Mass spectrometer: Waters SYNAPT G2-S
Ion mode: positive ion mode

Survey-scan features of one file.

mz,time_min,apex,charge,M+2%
227.2008,21.78,4.2e2,-,-
437.2366,21.78,4.1e2,-,-
840.6475,21.78,3.0e2,-,-
835.2479,21.84,2.1e3,-,-
702.4135,21.84,9.4e2,-,-
306.3031,21.84,8.3e2,-,-
210.1578,21.84,7.6e2,-,-
336.6906,21.84,5.6e2,-,-
351.1425,21.84,4.2e2,-,-
348.1549,21.84,3.5e2,-,-
405.2249,21.92,6.6e2,-,-
635.4104,21.92,5.6e2,-,-
212.1655,21.92,4.8e2,-,-
747.5463,21.92,4.5e2,-,-
281.0995,21.92,4.4e2,-,-
752.6435,21.92,3.0e2,-,-
578.3714,21.92,2.9e2,-,-
836.2301,21.98,1.9e3,1,-
517.3484,21.98,8.1e2,-,-
789.6314,21.98,7.3e2,-,-
607.3883,21.98,6.4e2,-,-
415.2523,21.98,6.4e2,-,-
673.3447,21.98,5.8e2,-,-
343.0746,21.98,5.7e2,-,-
760.5643,21.98,5.2e2,-,-
805.4264,21.98,5.1e2,-,-
570.6004,21.98,4.3e2,-,-
719.5287,21.98,4.1e2,-,-
110.0722,21.98,3.5e2,-,-
175.1447,21.98,3.1e2,-,-
787.6003,22.06,1.2e3,-,-
839.6470,22.06,6.5e2,-,-
266.9992,22.06,6.1e2,-,-
340.3935,22.06,5.2e2,-,-
705.4990,22.06,5.1e2,-,-
603.5354,22.06,4.7e2,-,-
804.6122,22.06,3.8e2,-,-
652.4090,22.12,6.7e2,-,-
457.2702,22.12,6.6e2,-,-
454.2133,22.12,6.3e2,-,-
817.6806,22.12,6.3e2,-,-
703.4114,22.12,5.7e2,-,-
470.5791,22.12,5.6e2,-,-
266.1978,22.12,4.3e2,-,-
762.5788,22.12,3.8e2,-,-
841.6712,22.20,1.4e3,-,-
445.2900,22.20,8.6e2,-,-
503.3345,22.20,8.3e2,-,-
845.7084,22.20,7.7e2,-,-
774.5796,22.20,6.8e2,-,-
710.2035,22.20,6.7e2,-,-
786.6083,22.20,6.0e2,-,-
476.3063,22.20,5.9e2,-,-
367.1563,22.20,5.3e2,-,-
549.4850,22.20,4.9e2,-,-
811.6114,22.20,4.8e2,-,-
793.5427,22.20,4.8e2,-,-
737.4710,22.20,4.7e2,-,-
824.7630,22.20,4.5e2,-,-
814.6170,22.20,4.5e2,-,-
706.4956,22.20,3.8e2,-,-
831.6365,22.20,3.8e2,-,-
185.1654,22.20,3.8e2,-,-
718.5248,22.20,3.7e2,-,-
835.5912,22.20,3.6e2,-,-
672.5280,22.20,3.3e2,-,-
487.5066,22.26,1.4e3,-,-
817.6683,22.26,1.4e3,-,-
362.3682,22.26,8.3e2,-,-
707.1398,22.26,7.6e2,-,-
280.1913,22.26,6.7e2,-,-
608.3882,22.26,6.6e2,-,-
479.2752,22.26,6.5e2,-,-
591.3804,22.26,5.9e2,-,-
753.2364,22.26,5.5e2,-,-
776.5779,22.26,5.3e2,-,-
389.1934,22.26,4.3e2,-,-
225.1958,22.26,4.1e2,-,-
498.2358,22.26,3.7e2,-,-
546.4004,22.26,3.6e2,-,-
753.4645,22.26,3.4e2,-,-
374.3410,22.32,9.2e2,-,-
252.1707,22.32,6.2e2,-,-
709.4436,22.32,5.2e2,-,-
621.3593,22.32,4.1e2,-,-
845.6888,22.40,1.5e3,-,-
844.6787,22.40,1.1e3,-,-
708.1289,22.40,6.3e2,-,-
669.6202,22.40,6.1e2,-,-
437.2322,22.40,5.2e2,-,-
251.0473,22.40,5.2e2,-,-
459.2795,22.40,5.1e2,-,-
389.2520,22.40,4.7e2,-,-
270.3153,22.40,4.4e2,-,-
103.9564,22.40,4.1e2,-,-
556.4404,22.40,4.1e2,-,-
542.2615,22.40,3.8e2,-,-
162.0926,22.40,2.8e2,-,-
818.6692,22.46,1.0e3,-,-
773.5890,22.46,8.4e2,-,-
